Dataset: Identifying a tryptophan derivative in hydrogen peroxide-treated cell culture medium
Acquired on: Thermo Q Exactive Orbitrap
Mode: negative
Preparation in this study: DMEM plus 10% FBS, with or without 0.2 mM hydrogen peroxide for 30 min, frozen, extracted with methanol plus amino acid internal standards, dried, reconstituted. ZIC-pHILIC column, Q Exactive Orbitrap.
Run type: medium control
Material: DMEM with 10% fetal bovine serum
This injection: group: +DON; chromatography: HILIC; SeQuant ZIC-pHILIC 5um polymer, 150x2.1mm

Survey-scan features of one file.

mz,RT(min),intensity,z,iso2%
93.018,25.86,6.2e4,-,-
74.967,25.86,5.4e4,-,-
420.800,25.86,3.5e4,-,-
376.772,25.86,1.7e4,-,-
116.936,25.88,6.1e4,-,-
160.986,25.88,2.7e4,-,-
160.912,25.88,2.5e4,-,-
116.982,25.91,6.8e4,-,-
117.954,25.93,3.8e4,-,-
336.809,25.95,1.9e4,-,-
203.834,26.00,2.3e4,-,-
91.039,26.02,1.3e5,-,-
93.018,26.02,7.1e4,-,-
94.963,26.04,4.2e4,-,-
91.005,26.07,2.7e4,-,-
98.966,26.11,3.8e4,-,-
278.878,26.11,2.1e4,-,-
320.835,26.11,1.7e4,-,-
93.018,26.14,5.8e4,-,-
326.852,26.14,3.7e4,-,-
174.908,26.14,2.0e4,-,-
91.006,26.18,2.3e4,-,-
278.882,26.18,2.1e4,-,-
196.931,26.18,2.0e4,-,-
270.893,26.18,1.8e4,-,-
244.906,26.21,7.0e4,-,-
238.889,26.21,5.5e4,-,-
101.980,26.21,2.3e4,-,-
262.904,26.23,2.3e4,-,-
310.878,26.28,3.2e4,-,-
146.965,26.35,1.6e5,-,-
93.018,26.39,6.8e4,-,-
98.966,26.39,3.8e4,-,-
114.936,26.62,6.8e4,-,-
93.018,26.65,6.2e4,-,-
98.966,26.65,3.6e4,-,-
194.952,26.67,4.2e4,-,-
83.024,26.76,6.0e4,-,-
194.939,26.83,2.3e4,-,-
114.936,26.88,6.2e4,-,-
93.018,27.04,6.2e4,-,-
114.936,27.08,6.8e4,-,-
98.966,27.11,3.9e4,-,-
174.954,27.13,3.8e4,-,-
194.939,27.13,2.8e4,-,-
255.233,27.15,5.9e4,1,-
93.018,27.18,6.6e4,-,-
281.249,27.18,2.2e4,-,-
286.047,27.31,6.7e4,1,-
94.963,27.34,4.5e4,-,-
93.018,27.36,6.6e4,-,-
283.264,27.43,2.8e4,1,-
114.935,27.45,8.3e4,-,-
93.018,27.45,6.7e4,-,-
105.935,27.48,1.3e5,-,-
94.963,27.48,4.2e4,-,-
91.037,27.48,2.9e4,-,-
116.928,27.59,9.2e4,-,-
114.935,27.73,8.0e4,-,-
107.035,27.80,9.7e4,-,-
93.018,27.80,6.9e4,-,-
122.035,27.80,4.7e4,-,-
136.051,27.80,4.3e4,-,-
132.056,27.80,3.9e4,-,-
145.051,27.80,2.7e4,-,-
95.024,27.80,1.9e4,-,-
107.024,27.80,1.9e4,-,-
98.966,27.85,4.4e4,-,-
94.963,27.87,4.3e4,-,-
91.005,27.87,2.7e4,-,-
114.936,27.96,6.7e4,-,-
107.043,27.96,1.8e4,-,-
93.018,27.98,6.3e4,-,-
84.008,28.01,9.3e4,-,-
108.019,28.03,2.5e4,-,-
95.024,28.05,1.7e4,-,-
94.997,28.10,3.4e4,-,-
91.005,28.24,2.5e4,-,-
93.018,28.26,6.0e4,-,-
98.966,28.26,3.9e4,-,-
95.024,28.26,2.0e4,-,-
91.029,28.35,3.6e4,-,-
148.051,28.35,3.1e4,-,-
95.024,28.35,1.8e4,-,-
92.024,28.38,6.6e4,-,-
163.062,28.38,3.1e4,-,-
131.035,28.38,2.7e4,-,-
134.035,28.38,2.5e4,-,-
175.062,28.38,1.7e4,-,-
93.018,28.49,6.3e4,-,-
114.935,28.54,7.1e4,-,-
98.966,28.54,3.7e4,-,-
98.966,28.75,3.4e4,-,-
114.936,28.82,5.9e4,-,-
94.996,28.82,4.3e4,-,-
174.954,28.86,3.4e4,-,-
92.024,28.95,5.0e4,-,-
93.018,28.98,5.9e4,-,-
93.018,29.12,6.4e4,-,-
95.024,29.12,1.7e4,-,-
114.936,29.16,6.0e4,-,-
92.024,29.28,5.8e4,-,-
93.018,29.30,5.7e4,-,-
91.039,29.37,1.5e5,-,-
94.996,29.37,4.3e4,-,-
91.037,29.37,2.8e4,-,-
95.008,29.37,1.7e4,-,-
174.954,29.44,2.6e4,-,-
91.039,29.46,1.5e5,-,-
93.018,29.46,6.5e4,-,-
98.966,29.49,3.7e4,-,-
91.039,29.58,1.6e5,-,-
114.937,29.62,4.5e4,-,-
95.024,29.62,2.0e4,-,-
114.935,29.67,5.6e4,-,-
93.018,29.69,6.7e4,-,-
91.039,29.81,1.6e5,-,-
98.966,29.81,3.9e4,-,-
174.954,29.83,3.3e4,-,-
91.005,29.86,2.6e4,-,-
